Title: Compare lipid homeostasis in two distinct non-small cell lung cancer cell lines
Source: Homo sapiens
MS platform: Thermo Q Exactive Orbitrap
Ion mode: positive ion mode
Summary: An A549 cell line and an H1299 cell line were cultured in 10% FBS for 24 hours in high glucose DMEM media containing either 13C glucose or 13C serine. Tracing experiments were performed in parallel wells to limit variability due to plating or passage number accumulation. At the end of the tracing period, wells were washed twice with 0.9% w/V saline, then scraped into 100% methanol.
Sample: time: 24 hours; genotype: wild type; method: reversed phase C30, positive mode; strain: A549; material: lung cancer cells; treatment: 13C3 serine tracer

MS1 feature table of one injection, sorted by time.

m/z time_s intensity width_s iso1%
727.648 992 2.7e5 20 -
757.700 992 2.5e5 22 -
741.663 992 2.0e5 14 -
546.285 992 2.0e5 37 -
467.262 992 1.6e5 34 -
730.540 993 3.7e5 11 43
432.274 993 2.6e5 164 -
798.540 993 1.5e5 8 -
623.386 995 2.9e5 7 44
1268.855 996 4.8e5 6 68
1240.824 996 2.5e5 6 80
369.393 996 1.5e5 23 -
1314.860 998 2.0e5 6 66
689.559 999 4.1e5 7 40
498.471 999 2.0e5 31 -
1488.174 999 1.8e5 13 81
450.284 999 1.6e5 46 -
653.597 1001 1.8e5 19 -
696.524 1001 2.6e5 5 50
617.481 1001 1.8e5 4 -
517.256 1001 1.6e5 19 -
645.512 1001 1.6e5 5 51
802.593 1002 2.0e5 6 -
606.468 1002 1.7e5 18 -
692.522 1003 2.7e5 9 48
466.259 1004 3.9e5 54 -
471.420 1004 1.6e5 4 -
269.247 1005 2.2e5 12 -
287.215 1005 1.6e5 52 -
820.525 1006 3.4e5 9 48
610.427 1006 2.2e5 4 -
272.185 1006 1.5e5 28 -
484.269 1007 1.8e5 22 -
389.064 1008 3.0e5 64 -
463.389 1008 2.4e5 76 -
253.078 1008 1.9e5 43 -
383.204 1008 1.6e5 60 -
420.347 1008 1.5e5 24 -
822.530 1008 3.0e5 9 -
521.504 1011 1.7e5 36 -
